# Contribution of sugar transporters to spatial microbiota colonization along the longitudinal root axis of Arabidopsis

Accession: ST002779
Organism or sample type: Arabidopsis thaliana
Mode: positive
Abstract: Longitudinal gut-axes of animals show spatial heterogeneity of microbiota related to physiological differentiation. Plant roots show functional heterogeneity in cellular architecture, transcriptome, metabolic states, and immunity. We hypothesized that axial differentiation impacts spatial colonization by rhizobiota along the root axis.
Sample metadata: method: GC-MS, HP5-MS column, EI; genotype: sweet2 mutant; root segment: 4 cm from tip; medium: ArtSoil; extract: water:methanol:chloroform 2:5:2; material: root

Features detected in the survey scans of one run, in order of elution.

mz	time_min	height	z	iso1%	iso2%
273.1	11.27	1.9e3	-	-	-
228.0	11.27	1.8e3	-	-	-
86.0	11.27	2.2e3	-	-	-
112.0	11.27	2.0e3	-	-	-
141.0	11.27	1.8e3	-	-	-
238.0	11.27	1.3e3	-	-	-
129.0	11.27	2.8e3	-	-	-
237.1	11.28	2.8e3	-	-	-
283.1	11.28	2.2e3	1	32	18
222.0	11.28	1.5e3	-	-	-
170.0	11.28	1.2e3	-	-	-
170.9	11.28	1.3e3	-	-	-
186.0	11.28	4.4e3	-	-	-
61.0	11.28	1.9e3	-	-	-
248.1	11.28	1.4e3	-	-	-
201.0	11.28	1.2e3	-	-	-
276.0	11.28	4.5e3	1	26	12
254.0	11.28	1.8e3	-	-	-
297.1	11.29	1.6e3	-	-	-
224.0	11.29	1.4e3	-	-	-
198.0	11.29	1.3e3	-	-	-
247.1	11.32	2.1e3	-	-	-
68.0	11.32	1.2e3	-	-	-
100.0	11.33	6.0e3	-	-	-
146.0	11.33	3.8e3	-	-	-
144.8	11.33	2.2e3	-	-	-
217.0	11.33	2.1e3	-	-	-
214.0	11.33	2.1e3	-	-	-
221.0	11.33	1.7e3	-	-	-
218.0	11.33	1.3e3	-	-	-
86.0	11.33	9.1e3	-	-	-
246.1	11.33	6.9e3	-	-	-
216.0	11.33	6.6e3	-	-	-
143.0	11.33	6.1e3	-	-	-
142.0	11.33	4.9e3	-	-	-
172.0	11.33	4.8e3	-	-	-
114.0	11.33	1.7e3	-	-	-
144.1	11.33	2.7e3	-	-	-
173.0	11.33	1.6e3	-	-	-
71.1	11.34	8.1e3	-	-	-
169.1	11.34	1.5e3	-	-	-
85.1	11.35	7.3e3	-	-	-
299.0	11.36	2.6e3	1	26	13
144.1	11.38	3.7e3	-	-	-
116.0	11.38	2.9e3	-	-	-
145.0	11.38	1.8e3	-	-	-
381.1	11.38	1.6e3	-	-	-
218.1	11.38	1.5e3	-	-	-
216.1	11.39	9.0e3	-	-	-
109.1	11.39	8.8e3	-	-	-
215.1	11.39	5.3e3	-	-	-
96.1	11.39	3.6e3	-	-	-
129.0	11.39	3.3e3	-	-	-
121.0	11.39	2.0e3	-	-	-
185.0	11.39	1.8e3	-	-	-
139.1	11.39	1.0e4	1	15	25
132.0	11.39	7.5e3	-	-	-
217.1	11.39	5.0e3	-	-	-
95.0	11.39	3.9e3	-	-	-
201.0	11.39	3.7e3	1	22	-
87.0	11.39	3.4e3	-	-	-
257.1	11.39	2.3e3	-	-	-
100.0	11.39	2.0e3	-	-	-
228.1	11.39	1.9e3	-	-	-
125.0	11.39	1.4e3	-	-	-
314.1	11.40	6.7e3	1	28	17
171.0	11.40	2.7e3	-	-	-
199.0	11.40	1.3e3	-	-	-
206.0	11.41	1.4e3	-	-	-
66.0	11.43	7.6e3	-	-	-
217.1	11.45	3.0e3	-	-	-
134.0	11.46	8.0e3	-	-	-
128.0	11.46	5.2e3	-	-	-
81.0	11.46	4.1e3	-	-	-
206.1	11.46	1.7e3	-	-	-
203.0	11.46	1.6e3	-	-	-
190.0	11.46	1.4e3	-	-	-
175.1	11.46	8.1e3	1	21	-
205.0	11.46	5.3e3	-	-	-
221.1	11.46	5.2e3	1	23	13
91.1	11.46	5.1e3	-	-	-
151.0	11.46	5.0e3	1	18	15
107.0	11.46	4.4e3	-	-	-
129.0	11.46	4.4e3	-	-	-
233.1	11.46	4.1e3	1	24	-
235.1	11.46	3.9e3	1	23	-
105.0	11.46	3.7e3	-	-	-
135.0	11.46	3.2e3	-	-	-
124.0	11.46	3.0e3	-	-	-
177.0	11.46	2.9e3	-	-	-
143.0	11.46	2.8e3	-	-	-
165.0	11.46	2.7e3	-	-	-
119.0	11.46	2.5e3	-	-	-
116.0	11.46	2.3e3	-	-	-
80.0	11.46	2.0e3	-	-	-
88.0	11.46	1.6e3	-	-	-
102.0	11.46	1.6e3	-	-	-
261.1	11.46	1.4e3	-	-	-
247.1	11.46	9.9e3	1	24	13
191.1	11.46	7.5e3	1	21	18
115.0	11.46	5.5e3	-	-	-
179.1	11.46	3.9e3	1	21	11
189.0	11.46	2.8e3	-	-	-
161.0	11.46	2.6e3	-	-	-
163.0	11.46	2.4e3	-	-	-
95.0	11.46	2.3e3	-	-	-
145.0	11.46	2.1e3	-	-	-
141.0	11.46	1.8e3	-	-	-
93.0	11.46	1.8e3	-	-	-
88.9	11.46	1.5e3	-	-	-
142.0	11.46	1.4e3	-	-	-
94.0	11.46	1.3e3	-	-	-
201.0	11.46	1.2e3	-	-	-
219.1	11.47	2.4e3	-	-	-
159.0	11.47	1.5e3	-	-	-
243.1	11.47	2.2e3	1	27	-
120.0	11.48	1.5e3	-	-	-
245.0	11.49	1.6e3	-	-	-
327.1	11.51	2.7e3	1	35	18
211.0	11.51	2.2e3	1	22	18
246.9	11.52	1.2e3	1	19	-
447.1	11.53	1.5e3	1	45	29
292.1	11.53	3.4e3	1	30	22
205.0	11.53	2.3e3	1	24	-
220.0	11.53	2.0e3	-	-	-
172.9	11.53	1.2e3	-	-	-
221.0	11.54	1.2e3	-	-	-
83.1	11.54	4.5e3	-	-	-
217.1	11.54	2.2e3	-	-	-
317.1	11.54	2.0e3	-	-	-
201.1	11.55	1.6e3	1	22	-
160.0	11.55	1.4e3	-	-	-
191.0	11.55	3.6e3	-	-	-
231.1	11.55	2.8e3	-	-	-
227.9	11.59	1.2e3	-	-	-
220.1	11.60	3.7e3	-	-	-
218.1	11.60	3.4e3	-	-	-
243.2	11.60	3.8e3	-	-	-
244.1	11.60	1.2e3	-	-	-
207.0	11.62	9.5e3	1	22	16
295.1	11.62	7.2e3	1	34	23
355.0	11.62	4.4e3	-	-	-
281.0	11.62	3.9e3	1	25	18
324.9	11.62	1.9e3	1	34	-
326.9	11.62	1.6e3	1	35	21
205.0	11.62	1.2e3	-	-	-
357.0	11.62	1.2e3	-	-	-
341.0	11.63	5.4e3	1	38	24
356.0	11.63	2.0e3	-	-	-
267.0	11.63	2.7e3	1	31	27
219.1	11.63	3.0e3	-	-	-
199.0	11.65	1.3e3	-	-	-
83.1	11.66	4.0e3	-	-	-
125.0	11.66	1.4e3	-	-	-
159.0	11.66	2.7e3	-	-	-
215.1	11.66	2.6e3	-	-	-
244.0	11.68	1.3e3	-	-	-
292.1	11.69	3.4e3	-	-	-
362.1	11.69	1.4e3	-	-	-
293.1	11.69	1.2e3	-	-	-
220.0	11.69	1.9e3	-	-	-
205.0	11.70	2.0e3	-	-	-
204.0	11.71	3.7e3	-	-	-
143.0	11.71	2.0e3	-	-	-
160.0	11.71	1.3e3	-	-	-
383.1	11.73	3.7e3	1	24	14
83.0	11.73	2.4e3	-	-	-
363.1	11.73	1.7e3	1	19	-
169.0	11.73	1.9e3	-	-	-
317.1	11.73	1.2e3	-	-	-
201.0	11.74	2.1e3	-	-	-
313.2	11.74	1.6e3	-	-	-
247.0	11.75	1.3e3	-	-	-
155.0	11.75	1.3e3	-	-	-
129.0	11.75	3.1e3	-	-	-
198.0	11.75	2.1e3	-	-	-
156.0	11.76	2.0e3	-	-	-
100.0	11.76	1.9e3	-	-	-
257.0	11.76	1.6e3	-	-	-
235.0	11.77	1.3e3	-	-	-
110.0	11.78	4.7e3	-	-	-
243.0	11.78	1.4e3	-	-	-
185.0	11.78	1.4e3	-	-	-
184.0	11.78	5.5e3	-	-	-
259.0	11.78	1.5e3	-	-	-
70.0	11.79	4.4e3	-	-	-
221.0	11.79	1.7e3	-	-	-
82.0	11.79	1.4e3	-	-	-
130.0	11.79	9.9e3	-	-	-
224.0	11.79	3.4e3	-	-	-
142.0	11.79	1.2e3	-	-	-
157.9	11.80	1.4e3	-	-	-
146.1	11.80	6.7e3	-	-	-
114.0	11.80	1.9e3	-	-	-
65.0	11.80	1.7e3	-	-	-
92.0	11.80	1.4e3	-	-	-
63.0	11.80	1.2e3	-	-	-
250.1	11.80	9.9e3	1	22	-
91.0	11.80	8.1e3	-	-	-
132.0	11.80	7.8e3	-	-	-
